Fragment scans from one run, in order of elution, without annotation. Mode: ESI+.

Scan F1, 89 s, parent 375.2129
mz | Abund [%]
99.0452 | 13
115.1535 | 11
139.1014 | 13
163.1977 | 12
165.1098 | 12
168.9807 | 20
203.2006 | 12
246.2634 | 27
274.2013 | 11
313.2494 | 100
316.0660 | 18
316.9395 | 17
318.2011 | 18
331.2647 | 77
334.9789 | 13
341.2944 | 52
358.1702 | 83
359.1098 | 84

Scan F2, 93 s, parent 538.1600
mz | Abund [%]
149.0447 | 78
151.0415 | 19
167.0552 | 29
221.0844 | 12
223.0646 | 11
281.0511 | 52
282.0511 | 23
283.0481 | 51
299.0614 | 86
300.0619 | 43
301.0587 | 100
343.0151 | 9
344.9755 | 12
345.9744 | 9
346.9737 | 30
361.0258 | 20
416.0371 | 10
417.0340 | 86

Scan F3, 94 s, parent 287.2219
mz | Abund [%]
97.0055 | 4
98.9840 | 3
109.9933 | 2
125.0003 | 4
128.9535 | 3
160.9760 | 5
177.0674 | 100
185.1176 | 10
199.8830 | 2
203.1279 | 8
224.9663 | 3
245.0675 | 2
254.2039 | 2
259.9346 | 2

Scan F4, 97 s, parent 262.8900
mz | Abund [%]
92.0388 | 2
104.9924 | 9
148.9717 | 2
164.9295 | 16
220.9242 | 4
245.2268 | 4
259.7399 | 2
262.8879 | 100

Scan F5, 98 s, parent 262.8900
mz | Abund [%]
157.1823 | 6
163.1060 | 6
164.1733 | 10
165.0732 | 8
177.2215 | 9
199.1526 | 12
200.1170 | 8
203.1541 | 28
205.1720 | 5
207.1425 | 8
218.1444 | 8
221.1747 | 39
222.0159 | 9
227.2405 | 6
228.1830 | 10
228.9877 | 7
245.2317 | 100
254.2874 | 4

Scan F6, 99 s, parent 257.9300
mz | Abund [%]
106.9149 | 6
161.1976 | 6
170.0157 | 6
177.8461 | 7
257.9326 | 100

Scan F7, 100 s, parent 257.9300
mz | Abund [%]
108.1376 | 3
114.0432 | 4
149.1872 | 5
161.1947 | 6
170.1724 | 3
173.2108 | 19
183.2184 | 12
189.1447 | 5
197.1055 | 36
199.9852 | 3
213.2698 | 12
214.0490 | 3
216.1504 | 11
217.1696 | 52
217.7746 | 9
222.2411 | 6
241.2444 | 100

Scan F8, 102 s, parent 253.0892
mz | Abund [%]
98.0567 | 4
141.1545 | 3
149.0215 | 2
153.1932 | 14
154.1541 | 7
155.1543 | 5
175.2186 | 5
180.2161 | 26
181.2207 | 31
181.8608 | 4
193.1506 | 11
195.0268 | 33
196.2349 | 43
209.2507 | 3
211.1811 | 4
225.2792 | 5
234.1006 | 3
235.2427 | 100

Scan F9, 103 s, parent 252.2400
mz | Abund [%]
98.0773 | 1
136.0192 | 2
140.1367 | 35
150.1127 | 2
153.1849 | 100
153.8807 | 5
166.1075 | 3
192.2001 | 1
210.2295 | 4
224.2258 | 1
234.2787 | 21

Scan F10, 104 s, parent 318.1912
mz | Abund [%]
101.1101 | 7
112.9971 | 16
123.9202 | 5
139.0663 | 14
167.1856 | 5
169.1917 | 6
173.1646 | 8
199.1544 | 14
215.2174 | 40
216.2448 | 18
227.2798 | 10
233.2287 | 7
255.2592 | 14
258.1632 | 15
274.2796 | 14
299.1626 | 6
300.0641 | 7
301.2602 | 100

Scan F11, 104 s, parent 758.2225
mz | Abund [%]
149.0447 | 65
167.0552 | 29
184.0728 | 9
221.0840 | 30
225.0423 | 38
239.0950 | 21
281.0514 | 43
282.0956 | 7
283.2576 | 6
285.0093 | 20
285.3123 | 6
299.0615 | 100
341.0166 | 26
344.9763 | 34
355.0704 | 15
359.0287 | 59
415.0367 | 20
567.4828 | 6

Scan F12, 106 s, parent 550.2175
mz | Abund [%]
93.0424 | 5
149.0446 | 45
161.8723 | 4
167.0555 | 12
169.8947 | 4
190.8485 | 4
191.2088 | 5
221.0837 | 100
225.0427 | 49
239.0944 | 66
281.0507 | 15
295.1028 | 32
299.0612 | 41
313.1148 | 7
355.0703 | 8
369.1203 | 13
369.9379 | 5
372.7692 | 6

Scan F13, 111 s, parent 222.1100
mz | Abund [%]
143.1470 | 6
159.0126 | 15
165.2110 | 11
166.1949 | 3
178.1983 | 100
179.1146 | 27
180.2344 | 16
182.0229 | 4
194.1874 | 36
205.1714 | 32

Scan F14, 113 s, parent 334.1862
mz | Abund [%]
113.0496 | 41
123.1563 | 16
144.8440 | 9
148.9934 | 35
155.0772 | 9
157.2021 | 25
182.1848 | 25
231.7720 | 9
243.2679 | 26
272.1892 | 27
274.9323 | 17
288.3432 | 24
289.2886 | 67
290.7393 | 42
292.3513 | 26
299.3108 | 12
317.2884 | 100
318.1517 | 19

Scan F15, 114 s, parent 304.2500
mz | Abund [%]
129.0281 | 30
129.8540 | 10
135.0397 | 19
136.8307 | 17
167.1047 | 10
175.1249 | 17
219.2647 | 6
228.8334 | 7
244.0316 | 26
245.0543 | 3
257.7805 | 6
263.1416 | 24
269.2805 | 53
272.0829 | 11
286.2633 | 93
287.2373 | 100

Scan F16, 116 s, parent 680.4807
mz | Abund [%]
392.0556 | 19
495.5560 | 58
560.2220 | 10
591.3998 | 11
595.2022 | 19
603.7379 | 17
617.6071 | 18
618.2667 | 13
619.8991 | 12
620.9039 | 23
621.5414 | 27
623.3640 | 24
636.0355 | 12
645.3913 | 26
649.2716 | 16
661.5959 | 14
662.5756 | 100
663.4403 | 60

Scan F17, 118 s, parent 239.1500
mz | Abund [%]
133.1368 | 13
143.1767 | 2
150.9595 | 1
155.1776 | 2
157.1812 | 1
163.1449 | 1
177.2248 | 7
178.1757 | 5
179.2328 | 6
181.2344 | 2
197.0774 | 10
198.0981 | 14
198.8023 | 2
207.7645 | 1
211.2610 | 7
221.2697 | 100

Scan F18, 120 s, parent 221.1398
mz | Abund [%]
87.1033 | 3
137.1262 | 11
161.1801 | 18
179.1495 | 100
179.9913 | 6
203.1109 | 15

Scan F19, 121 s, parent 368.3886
mz | Abund [%]
105.0386 | 10
240.2089 | 9
271.1927 | 13
280.9631 | 16
305.3257 | 16
308.1051 | 15
309.1258 | 13
310.2011 | 13
311.2188 | 11
315.2510 | 11
323.2252 | 60
324.2336 | 9
325.1103 | 22
327.2206 | 48
340.3505 | 54
341.1420 | 23
350.3615 | 100
351.2787 | 85

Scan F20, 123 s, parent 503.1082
mz | Abund [%]
281.2820 | 100
299.1294 | 21
341.1512 | 15
383.4178 | 11
399.1688 | 12
405.1522 | 14
415.3094 | 43
418.2621 | 12
440.3405 | 22
443.1831 | 41
444.1223 | 12
445.1731 | 18
450.9953 | 12
458.5490 | 20
461.2621 | 13
485.3365 | 93
486.1053 | 40
492.4414 | 14

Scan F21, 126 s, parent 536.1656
mz | Abund [%]
149.0447 | 49
167.0552 | 17
221.0841 | 10
223.0632 | 9
225.0424 | 3
239.0945 | 6
281.0509 | 56
283.0295 | 1
297.0816 | 1
299.0614 | 100
326.9648 | 3
341.0170 | 6
344.9760 | 21
355.0700 | 2
359.0281 | 17
415.0358 | 44
503.1052 | 3

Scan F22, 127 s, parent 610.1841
mz | Abund [%]
149.0448 | 18
167.0553 | 6
221.0840 | 26
225.0429 | 2
239.0946 | 17
266.9989 | 2
268.9782 | 1
281.0509 | 13
285.0093 | 30
299.0614 | 21
344.9758 | 5
355.0695 | 100
359.0280 | 1
373.0798 | 1
400.9842 | 10
415.0359 | 11
418.9948 | 9
489.0566 | 2

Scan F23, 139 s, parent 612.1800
mz | Abund [%]
149.0446 | 22
167.0550 | 8
221.0841 | 29
223.0796 | 10
239.0943 | 14
281.0504 | 11
285.0091 | 28
286.0097 | 9
287.0063 | 19
299.0611 | 19
300.0599 | 9
301.0585 | 16
355.0697 | 58
356.0697 | 37
357.0671 | 100
402.9843 | 9
417.0339 | 16
420.9913 | 11

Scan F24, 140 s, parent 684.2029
mz | Abund [%]
149.0447 | 44
167.0554 | 14
221.0841 | 32
223.0634 | 4
225.0427 | 35
239.0946 | 19
281.0511 | 12
285.0094 | 35
299.0616 | 21
324.9867 | 5
335.2299 | 3
341.0173 | 42
342.9944 | 3
355.0691 | 31
359.0283 | 100
400.9843 | 9
418.9951 | 11
429.0901 | 5

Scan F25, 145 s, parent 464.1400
mz | Abund [%]
263.1166 | 3
365.3150 | 2
375.1875 | 3
379.4641 | 3
383.3662 | 4
401.3196 | 4
402.3719 | 3
404.1988 | 3
405.2930 | 4
406.2807 | 3
419.3703 | 14
420.1726 | 4
421.4700 | 3
422.8325 | 4
446.2967 | 18
447.3435 | 100
448.2968 | 4
449.2913 | 3

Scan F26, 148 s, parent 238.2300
mz | Abund [%]
124.0867 | 100
138.1690 | 98
139.1848 | 64
155.1985 | 4
161.1560 | 10
166.9994 | 9
178.1315 | 21
179.1893 | 6
180.2189 | 14
193.2259 | 20
194.9786 | 10
196.0762 | 38
197.0244 | 73
197.9787 | 13
210.2565 | 5
215.1169 | 4
220.2668 | 42
221.1108 | 15

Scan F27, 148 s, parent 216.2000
mz | Abund [%]
112.9600 | 4
117.1407 | 3
117.1476 | 5
139.1236 | 4
142.9523 | 4
154.9428 | 4
174.1946 | 5
192.9107 | 6
198.1849 | 100
202.9455 | 4

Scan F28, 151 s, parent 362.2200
mz | Abund [%]
96.8972 | 6
125.0306 | 7
141.1423 | 8
157.1630 | 10
243.2447 | 8
264.2915 | 13
265.0412 | 6
271.1678 | 7
281.3021 | 24
288.3486 | 6
299.3301 | 38
302.1462 | 9
304.1673 | 9
317.3318 | 56
321.0229 | 7
327.2517 | 40
344.3147 | 68
345.2432 | 100

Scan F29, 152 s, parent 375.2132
mz | Abund [%]
135.1794 | 9
246.2956 | 11
253.2852 | 11
255.2939 | 10
271.1685 | 10
278.1816 | 12
279.1080 | 25
313.2571 | 100
315.0699 | 11
316.2632 | 15
317.1784 | 15
331.3862 | 78
333.0242 | 14
340.3526 | 15
341.3758 | 24
358.3772 | 99
359.1996 | 95
360.0477 | 23

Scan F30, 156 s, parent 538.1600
mz | Abund [%]
149.0447 | 83
150.0437 | 14
151.0412 | 16
167.0554 | 25
169.0527 | 9
221.0839 | 13
281.0508 | 46
282.0516 | 19
283.0481 | 61
299.0613 | 79
300.0620 | 39
301.0585 | 100
344.9761 | 12
346.9729 | 28
361.0260 | 22
415.0366 | 11
416.0368 | 12
417.0342 | 81

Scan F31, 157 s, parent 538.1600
mz | Abund [%]
281.1543 | 8
282.1118 | 7
283.1841 | 11
298.9199 | 1
300.8594 | 1
417.1983 | 2
439.4706 | 1
475.3598 | 1
493.3830 | 1
503.5175 | 1
505.2724 | 45
520.4268 | 19
521.2771 | 100

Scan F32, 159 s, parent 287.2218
mz | Abund [%]
97.0047 | 7
98.9843 | 4
99.0797 | 3
109.1013 | 2
111.0204 | 4
121.1014 | 3
123.1152 | 2
124.9991 | 4
135.0202 | 5
139.1116 | 4
142.0883 | 3
157.9289 | 2
160.0960 | 2
177.0673 | 100
185.1163 | 4
203.1272 | 6
269.1147 | 4
269.1514 | 3

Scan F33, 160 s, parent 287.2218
mz | Abund [%]
161.0785 | 3
169.1987 | 4
197.1975 | 3
198.1198 | 5
213.2018 | 4
223.2361 | 4
225.0461 | 6
227.2051 | 22
228.2431 | 6
241.2882 | 5
242.2746 | 5
243.2965 | 5
245.2746 | 100
246.1300 | 3
259.2102 | 3
268.2722 | 4
269.2330 | 55
270.2272 | 26

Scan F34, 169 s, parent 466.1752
mz | Abund [%]
105.0336 | 2
114.0912 | 6
127.0743 | 2
133.0851 | 3
171.1327 | 2
179.0466 | 26
180.0506 | 7
223.1416 | 2
337.0234 | 20
354.0559 | 2
393.0856 | 100
403.2396 | 4
409.1168 | 12
410.1208 | 26
449.1475 | 12
466.1818 | 13

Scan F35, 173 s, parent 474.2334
mz | Abund [%]
220.2646 | 3
255.2089 | 2
260.2640 | 100
261.0697 | 6
286.3502 | 3
298.3519 | 9
342.3796 | 8
411.4187 | 4
417.4093 | 2
418.3184 | 3
429.4395 | 4
439.4538 | 5
442.4326 | 2
455.5543 | 4
456.5147 | 17
457.4228 | 36
458.1221 | 3
465.7547 | 18

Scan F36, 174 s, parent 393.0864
mz | Abund [%]
337.1748 | 100
337.8995 | 15
347.3493 | 3
348.2776 | 2
349.3433 | 2
357.3695 | 2
361.3004 | 2
374.3922 | 5
375.3301 | 14
376.3799 | 4
383.6664 | 1

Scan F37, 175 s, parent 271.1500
mz | Abund [%]
123.1604 | 3
153.0997 | 6
158.1379 | 3
169.1295 | 11
179.2289 | 4
197.1993 | 22
197.9474 | 2
207.1548 | 4
209.2542 | 3
210.2521 | 2
211.1971 | 4
215.2121 | 7
225.2429 | 100
226.1349 | 6
233.2841 | 2
235.2638 | 15
253.3080 | 43
254.0605 | 3

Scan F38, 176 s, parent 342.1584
mz | Abund [%]
195.1414 | 3
213.0061 | 18
213.7537 | 3
240.2722 | 4
256.2195 | 3
279.3177 | 3
281.2197 | 3
282.3238 | 3
285.3445 | 2
286.2942 | 5
296.3317 | 3
297.2466 | 15
298.3238 | 4
307.3194 | 3
310.2222 | 4
323.3208 | 5
324.3776 | 39
325.2465 | 100

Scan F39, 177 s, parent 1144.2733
mz | Abund [%]
264.2328 | 4
385.3028 | 10
565.7310 | 4
577.3701 | 13
654.7418 | 6
769.4332 | 15
770.1958 | 6
786.5325 | 6
917.4158 | 7
961.5887 | 35
963.6481 | 4
1026.6514 | 9
1030.8230 | 8
1100.0189 | 6
1109.5708 | 100
1126.0620 | 11
1126.9554 | 22
1127.6404 | 40

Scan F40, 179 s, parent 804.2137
mz | Abund [%]
193.1689 | 3
618.9397 | 5
619.7589 | 100
620.6881 | 4
621.3020 | 5
706.8008 | 2
720.1680 | 3
751.7867 | 2
759.8807 | 2
769.4452 | 66
770.5833 | 3
772.5488 | 4
785.8408 | 4
786.7694 | 24
787.5603 | 55
795.4532 | 3
796.3409 | 8
798.5597 | 4

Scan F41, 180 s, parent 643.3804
mz | Abund [%]
184.2324 | 28
260.1298 | 34
302.2624 | 15
309.2112 | 10
342.2839 | 100
385.3870 | 57
460.3234 | 33
467.4590 | 39
543.5315 | 28
582.5940 | 6
599.6164 | 6
608.5170 | 10
611.4410 | 6
625.5287 | 45
626.5526 | 24
631.7264 | 14
634.5172 | 14
635.1447 | 12

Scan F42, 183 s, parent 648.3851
mz | Abund [%]
99.0440 | 32
111.0440 | 21
123.1168 | 6
125.0596 | 11
129.0545 | 8
131.0701 | 10
133.0857 | 100
137.0595 | 6
155.0701 | 31
173.0806 | 12
175.0964 | 6
177.1119 | 20
199.0961 | 7
216.1227 | 17
217.1254 | 5
287.1484 | 5
433.2166 | 7
434.2206 | 7

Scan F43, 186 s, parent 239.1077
mz | Abund [%]
134.0996 | 66
134.9767 | 9
152.1595 | 11
156.1752 | 16
179.1696 | 18
180.2294 | 14
182.1700 | 6
197.2544 | 23
205.2149 | 5
205.9819 | 8
207.2173 | 6
208.1795 | 10
212.1577 | 8
221.1838 | 18
222.2195 | 100
223.1861 | 73
224.0613 | 14
237.2026 | 10

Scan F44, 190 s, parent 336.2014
mz | Abund [%]
97.0961 | 10
115.0975 | 13
123.1146 | 25
155.1592 | 10
169.1846 | 65
201.1302 | 24
204.2466 | 6
243.2604 | 13
251.2218 | 49
261.3147 | 6
273.2963 | 10
290.2875 | 6
291.3642 | 14
301.2982 | 27
317.3702 | 6
318.3607 | 100
319.2681 | 60
327.3435 | 10

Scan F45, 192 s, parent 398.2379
mz | Abund [%]
160.1539 | 19
253.1512 | 5
266.2603 | 7
295.3153 | 12
329.2168 | 8
334.3739 | 8
335.3116 | 18
338.3454 | 10
352.3272 | 9
353.4265 | 33
354.4380 | 5
355.3310 | 10
363.3242 | 28
366.3720 | 17
367.3611 | 6
370.3292 | 7
380.3729 | 100
381.4420 | 63

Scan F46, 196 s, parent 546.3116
mz | Abund [%]
123.0250 | 21
165.1519 | 15
171.1735 | 51
425.4560 | 15
443.3319 | 10
459.4332 | 9
477.2922 | 31
479.4604 | 11
483.5035 | 9
493.4479 | 8
500.5003 | 42
501.3967 | 61
511.3718 | 33
514.5530 | 8
528.4020 | 100
529.5925 | 68
537.7847 | 41
538.7358 | 8

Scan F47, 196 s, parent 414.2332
mz | Abund [%]
97.1023 | 9
123.1566 | 5
131.0473 | 5
316.1195 | 4
356.1003 | 4
361.3151 | 17
367.4186 | 4
368.3364 | 7
369.3901 | 11
371.3795 | 11
378.4138 | 29
382.3188 | 7
395.4495 | 12
396.3835 | 86
397.4230 | 36
405.4192 | 100
406.4717 | 56
407.1416 | 5

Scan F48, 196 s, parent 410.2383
mz | Abund [%]
97.1273 | 15
99.1154 | 12
101.0961 | 13
109.1137 | 8
113.0805 | 10
115.0823 | 17
123.1516 | 25
125.1099 | 21
141.1347 | 15
169.0745 | 10
227.1909 | 12
329.3794 | 8
365.4130 | 11
375.3524 | 32
378.3699 | 22
392.3918 | 100
393.4497 | 16
401.2334 | 9

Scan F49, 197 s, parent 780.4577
mz | Abund [%]
95.0488 | 3
99.0440 | 25
111.0440 | 15
113.0595 | 4
117.0911 | 5
125.0594 | 7
129.0546 | 7
131.0700 | 9
133.0857 | 100
137.0593 | 5
155.0701 | 24
173.0808 | 7
175.0964 | 6
177.1118 | 18
199.0960 | 5
215.1272 | 4
243.1226 | 3
287.1483 | 3

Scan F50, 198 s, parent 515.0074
mz | Abund [%]
104.9922 | 38
186.9951 | 100
268.9982 | 54

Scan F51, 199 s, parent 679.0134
mz | Abund [%]
104.9922 | 11
186.9951 | 42
268.9983 | 100
351.0020 | 1

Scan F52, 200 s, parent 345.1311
mz | Abund [%]
104.9924 | 11
123.0416 | 8
137.0571 | 7
139.0724 | 2
155.0680 | 2
181.0227 | 3
183.0627 | 2
197.0781 | 9
199.0365 | 4
213.0521 | 22
213.1090 | 6
255.1205 | 2
262.9814 | 6
271.0944 | 41
271.1515 | 4
285.1678 | 2
315.0822 | 1
345.1295 | 100

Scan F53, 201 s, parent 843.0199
mz | Abund [%]
323.2390 | 2
387.3359 | 2
433.1541 | 3
515.1011 | 31
597.2029 | 2
657.8904 | 5
677.2617 | 3
679.1155 | 100
743.3805 | 2
744.8702 | 3
759.1929 | 5
761.2761 | 58
767.4388 | 3
768.5875 | 2
783.4623 | 13
799.3013 | 2
825.6749 | 17
826.8326 | 2

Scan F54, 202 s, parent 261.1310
mz | Abund [%]
105.0866 | 52
111.0500 | 17
145.1817 | 25
149.8127 | 41
156.1888 | 41
157.0215 | 27
161.0844 | 19
170.1625 | 100
171.2045 | 19
191.1839 | 41
202.2153 | 40
203.1746 | 49
205.2042 | 73
205.8725 | 24
215.2692 | 14
216.2014 | 94
217.1683 | 39
229.1026 | 37

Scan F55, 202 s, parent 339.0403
mz | Abund [%]
125.1388 | 1
175.0927 | 17
177.1976 | 2
191.1543 | 1
209.1971 | 6
217.2563 | 1
242.2262 | 1
251.2149 | 8
257.1134 | 100
257.8836 | 14
265.3004 | 6
279.3365 | 3
281.1664 | 7
285.7464 | 1
295.2129 | 2
307.3669 | 1
321.3460 | 19

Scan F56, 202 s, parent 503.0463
mz | Abund [%]
195.1742 | 31
239.1780 | 38
253.3061 | 24
255.3003 | 23
281.2726 | 20
287.2516 | 36
297.2554 | 26
311.3215 | 66
339.1830 | 52
341.3318 | 35
355.3253 | 32
371.3252 | 69
415.3239 | 99
421.2870 | 69
429.4262 | 100
445.4629 | 26
459.3399 | 23
485.3937 | 21

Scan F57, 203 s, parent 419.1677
mz | Abund [%]
123.0416 | 3
137.0564 | 3
139.0157 | 3
153.0305 | 2
175.0338 | 2
197.0577 | 4
197.0778 | 5
199.0369 | 4
213.0518 | 42
217.0817 | 2
227.0677 | 9
249.1071 | 2
271.0940 | 44
285.1120 | 2
287.0888 | 28
345.1302 | 41
387.1404 | 9
419.1662 | 100

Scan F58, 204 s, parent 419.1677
mz | Abund [%]
139.0714 | 4
153.1325 | 4
195.2236 | 3
197.1115 | 6
199.1529 | 3
213.2041 | 33
227.2034 | 23
271.2308 | 49
272.1473 | 4
285.3404 | 9
287.2156 | 38
288.1051 | 3
327.3248 | 7
345.3108 | 100
346.1894 | 5
361.3710 | 3
387.4405 | 12
401.4696 | 4

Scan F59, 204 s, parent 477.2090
mz | Abund [%]
123.0415 | 7
133.0858 | 16
137.0571 | 6
195.0987 | 4
197.0576 | 6
197.0787 | 6
211.0732 | 7
213.0522 | 8
217.0813 | 7
255.1203 | 6
269.1191 | 5
271.0939 | 100
285.1098 | 27
329.1353 | 10
345.1303 | 43
403.1706 | 21
445.1809 | 8
477.2050 | 70

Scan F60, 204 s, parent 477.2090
mz | Abund [%]
195.2085 | 5
197.2314 | 6
211.2376 | 10
213.0751 | 5
255.2154 | 9
269.2971 | 8
271.2352 | 98
272.1300 | 5
285.2627 | 37
329.3489 | 13
343.3680 | 5
345.2783 | 49
403.3374 | 71
419.4529 | 6
443.5395 | 7
445.4461 | 11
459.4425 | 100
460.4675 | 87

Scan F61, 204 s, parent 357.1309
mz | Abund [%]
123.0414 | 4
128.9540 | 2
137.0570 | 5
140.1433 | 4
154.9418 | 1
181.0848 | 2
197.0565 | 2
197.0780 | 4
199.0358 | 5
209.0781 | 15
210.8751 | 1
225.0518 | 18
268.9897 | 1
269.1370 | 4
283.0943 | 22
287.0064 | 4
327.0829 | 2
357.1294 | 100

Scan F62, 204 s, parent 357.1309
mz | Abund [%]
197.1940 | 8
199.0863 | 12
209.1216 | 20
209.8182 | 3
225.1707 | 39
227.2242 | 8
240.2783 | 4
265.2555 | 5
269.3038 | 14
283.2322 | 100
284.0636 | 6
297.2083 | 4
299.3347 | 8
311.3239 | 4
312.3400 | 4
325.3012 | 5
339.3453 | 13
348.9369 | 33

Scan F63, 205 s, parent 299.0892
mz | Abund [%]
123.1165 | 13
135.0464 | 2
161.1885 | 2
182.1795 | 4
185.1467 | 3
186.2034 | 7
199.9319 | 2
211.2113 | 18
214.7927 | 3
217.1755 | 13
225.1463 | 100
228.1431 | 4
235.2754 | 2
241.2052 | 3
266.2677 | 2
267.2344 | 9
276.8630 | 5
281.2233 | 43

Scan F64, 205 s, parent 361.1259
mz | Abund [%]
155.1786 | 5
169.2073 | 2
199.2440 | 4
207.1447 | 2
213.1328 | 29
227.1803 | 5
229.2512 | 12
253.2587 | 3
269.2533 | 4
271.2866 | 13
273.2015 | 5
287.1956 | 100
288.0995 | 3
313.3763 | 3
329.3310 | 6
331.2624 | 3
343.2543 | 12
344.3189 | 3

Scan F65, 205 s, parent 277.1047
mz | Abund [%]
130.0840 | 2
132.1024 | 2
140.1440 | 2
150.0132 | 2
156.1924 | 2
157.1021 | 5
209.9784 | 2
260.1483 | 2
260.9856 | 2
263.8130 | 2
277.1040 | 100

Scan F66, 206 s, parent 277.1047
mz | Abund [%]
140.1430 | 5
148.1171 | 6
149.1076 | 7
157.1983 | 7
164.1663 | 10
196.1854 | 6
202.1458 | 6
203.2057 | 30
205.1872 | 6
215.0134 | 5
219.2063 | 9
228.2306 | 7
231.2468 | 11
242.1979 | 9
247.2160 | 9
249.1980 | 9
259.1961 | 100
260.1683 | 24

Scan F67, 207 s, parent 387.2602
mz | Abund [%]
92.1250 | 1
111.8429 | 1
123.0416 | 4
138.0658 | 1
171.1490 | 100
181.0834 | 9
183.0625 | 14
191.0403 | 2
195.0990 | 11
197.0801 | 2
206.1612 | 1
218.0084 | 1
225.0527 | 2
253.1404 | 2
255.1198 | 14
299.0860 | 2
313.1051 | 2
313.1613 | 7

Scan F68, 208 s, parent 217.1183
mz | Abund [%]
83.1172 | 41
98.1222 | 100
111.1217 | 6
113.1446 | 48
114.1140 | 4
123.1554 | 3
136.1316 | 2
138.1057 | 47
138.8943 | 3
153.1890 | 10
155.2050 | 34
156.1892 | 58
172.1713 | 37
173.2148 | 3
185.2024 | 3
187.1617 | 51
199.2232 | 42
200.2561 | 6

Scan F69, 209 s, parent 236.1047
mz | Abund [%]
96.0808 | 1
97.0886 | 31
110.0000 | 1
114.0913 | 2
146.0811 | 1
150.0314 | 4
177.0548 | 3
178.0625 | 60
179.1064 | 1
190.0625 | 2
194.0575 | 1
218.0933 | 1
219.1017 | 38
236.1043 | 100

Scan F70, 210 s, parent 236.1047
mz | Abund [%]
97.1155 | 11
146.1643 | 2
159.0717 | 2
160.2108 | 1
173.1875 | 1
177.1685 | 1
178.1477 | 4
179.2145 | 1
219.1651 | 100
219.9737 | 6

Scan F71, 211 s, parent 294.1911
mz | Abund [%]
101.0915 | 10
111.0726 | 4
121.1158 | 4
145.0244 | 10
146.1177 | 6
171.0435 | 4
207.2259 | 3
210.2201 | 5
230.1911 | 5
231.1298 | 19
236.1459 | 8
253.0518 | 5
263.1933 | 3
264.2304 | 7
265.3129 | 4
276.3284 | 100
277.2791 | 22
278.0652 | 4

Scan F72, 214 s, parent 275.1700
mz | Abund [%]
59.0769 | 100
140.8222 | 6
157.0596 | 4
185.1447 | 3
203.0062 | 3
213.0818 | 4
214.1022 | 7
219.2288 | 7
229.1927 | 4
230.2315 | 12
233.1765 | 13
233.8594 | 3
240.2451 | 17
243.2432 | 3
246.2470 | 8
256.1978 | 4
257.2217 | 46
258.2807 | 37

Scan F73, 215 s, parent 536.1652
mz | Abund [%]
149.0448 | 48
167.0553 | 19
221.0841 | 10
223.0633 | 10
225.0424 | 4
239.0946 | 7
281.0510 | 54
297.0814 | 2
299.0616 | 100
326.9645 | 2
341.0174 | 6
344.9762 | 22
355.0680 | 3
359.0284 | 16
415.0362 | 42
503.1096 | 3

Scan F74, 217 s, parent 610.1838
mz | Abund [%]
91.0571 | 2
149.0447 | 42
167.0553 | 17
221.0841 | 48
225.0428 | 7
239.0947 | 31
266.9975 | 4
268.9773 | 5
281.0509 | 26
285.0094 | 100
299.0615 | 46
339.0404 | 3
344.9763 | 16
355.0697 | 94
359.0278 | 4
400.9844 | 20
415.0358 | 7
418.9950 | 17

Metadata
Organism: Homo sapiens
MS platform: LTQ Orbitrap Velos
Study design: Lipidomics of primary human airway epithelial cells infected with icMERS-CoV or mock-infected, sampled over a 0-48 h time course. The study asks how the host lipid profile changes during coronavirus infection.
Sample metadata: time: 48 h; treatment: mock infection; method: lipidomics LC-MS/MS positive mode, HSS T3 column, LTQ Orbitrap Velos; material: primary human airway epithelial cells
Title: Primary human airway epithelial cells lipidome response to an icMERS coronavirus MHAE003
